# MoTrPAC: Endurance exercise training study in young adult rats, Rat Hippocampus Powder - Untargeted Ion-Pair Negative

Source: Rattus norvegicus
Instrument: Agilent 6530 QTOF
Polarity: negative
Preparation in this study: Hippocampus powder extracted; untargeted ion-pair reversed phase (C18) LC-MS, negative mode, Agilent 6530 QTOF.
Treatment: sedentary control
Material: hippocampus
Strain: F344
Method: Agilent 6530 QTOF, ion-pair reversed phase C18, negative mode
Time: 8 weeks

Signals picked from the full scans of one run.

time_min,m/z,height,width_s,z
13.81,607.012,1.3e3,15,-
13.81,706.059,1.2e3,6,-
13.82,741.041,3.3e3,53,-
13.82,693.036,2.5e3,15,-
13.82,767.036,2.1e3,6,-
13.82,753.052,2.0e3,8,-
13.82,792.043,1.9e3,5,-
13.82,730.047,1.8e3,12,-
13.82,696.029,1.4e3,14,-
13.82,704.037,1.3e3,14,-
13.82,595.019,1.2e3,7,-
13.82,947.073,1.2e3,20,-
13.84,733.037,2.2e3,10,-
13.84,838.063,1.7e3,22,-
13.84,710.051,1.5e3,13,-
13.84,816.065,1.5e3,6,-
13.84,671.019,1.4e3,12,-
13.84,934.062,1.3e3,14,-
13.84,850.074,1.2e3,12,-
13.86,717.026,2.5e3,9,-
13.86,790.047,2.2e3,15,-
13.86,757.036,2.1e3,11,-
13.86,797.053,1.9e3,13,-
13.86,732.029,1.5e3,10,-
13.86,893.051,1.4e3,6,-
13.86,390.000,1.4e3,44,-
13.86,882.071,1.4e3,18,-
13.86,884.069,1.4e3,10,-
13.86,892.073,1.3e3,12,-
13.86,900.079,1.3e3,12,-
13.86,904.063,1.2e3,32,-
13.87,287.122,2.6e3,4,-
13.87,775.035,2.4e3,9,-
13.87,742.044,2.0e3,12,-
13.87,772.067,1.8e3,8,-
13.87,852.057,1.7e3,13,-
13.87,677.023,1.6e3,12,-
13.87,728.041,1.6e3,6,-
13.87,760.049,1.4e3,11,-
13.87,874.057,1.4e3,8,-
13.87,718.043,1.4e3,7,-
13.89,1123.005,1.9e3,27,-
13.89,754.044,1.7e3,18,-
13.89,812.055,1.7e3,11,-
13.89,828.061,1.7e3,21,-
13.89,472.253,1.6e3,26,-
13.89,879.057,1.4e3,7,-
13.89,746.029,1.4e3,13,-
13.89,798.067,1.2e3,14,-
13.91,496.307,2.1e3,8,-
13.91,750.040,1.7e3,20,-
13.91,820.050,1.6e3,17,-
13.91,651.029,1.5e3,14,-
13.91,551.328,1.4e3,6,-
13.91,426.261,1.4e3,5,-
13.91,609.025,1.2e3,10,-
13.92,473.221,2.2e3,22,-
13.92,808.049,2.1e3,29,-
13.92,777.035,1.6e3,15,-
13.92,593.016,1.4e3,23,-
13.92,746.041,1.4e3,7,-
13.92,511.018,1.1e3,21,-
13.92,887.051,1.1e3,7,-
13.92,910.071,1.1e3,19,-
13.94,840.066,2.3e3,12,-
13.94,772.051,1.9e3,10,-
13.94,802.050,1.8e3,18,-
13.94,773.038,1.8e3,14,-
13.94,869.051,1.7e3,8,-
13.94,842.066,1.6e3,4,-
13.94,891.053,1.4e3,6,-
13.94,1129.061,1.2e3,12,-
13.96,738.043,1.8e3,11,-
13.96,882.085,1.6e3,8,-
13.96,838.049,1.6e3,7,-
13.96,660.192,1.3e3,4,-
13.96,635.013,1.2e3,7,-
13.96,915.119,1.2e3,6,-
13.96,674.027,1.1e3,6,-
13.97,411.250,4.4e3,6,-
13.97,401.899,3.6e3,64,-
13.97,830.143,1.4e3,6,-
13.97,1015.041,1.4e3,8,-
13.97,723.040,1.2e3,5,-
13.99,391.290,2.8e3,21,-
13.99,695.021,1.8e3,8,-
13.99,1153.063,1.7e3,11,-
13.99,748.047,1.6e3,14,-
13.99,728.032,1.5e3,6,-
13.99,655.012,1.4e3,9,-
13.99,782.062,1.4e3,9,-
13.99,939.030,1.3e3,9,-
13.99,705.035,1.2e3,9,-
13.99,784.034,1.2e3,13,-
14.01,813.037,1.4e3,8,-
14.01,401.340,1.4e3,5,-
14.01,870.069,1.3e3,9,-
14.01,999.053,1.2e3,6,-
14.02,1123.024,2.4e3,7,-
14.02,1125.065,1.8e3,7,1
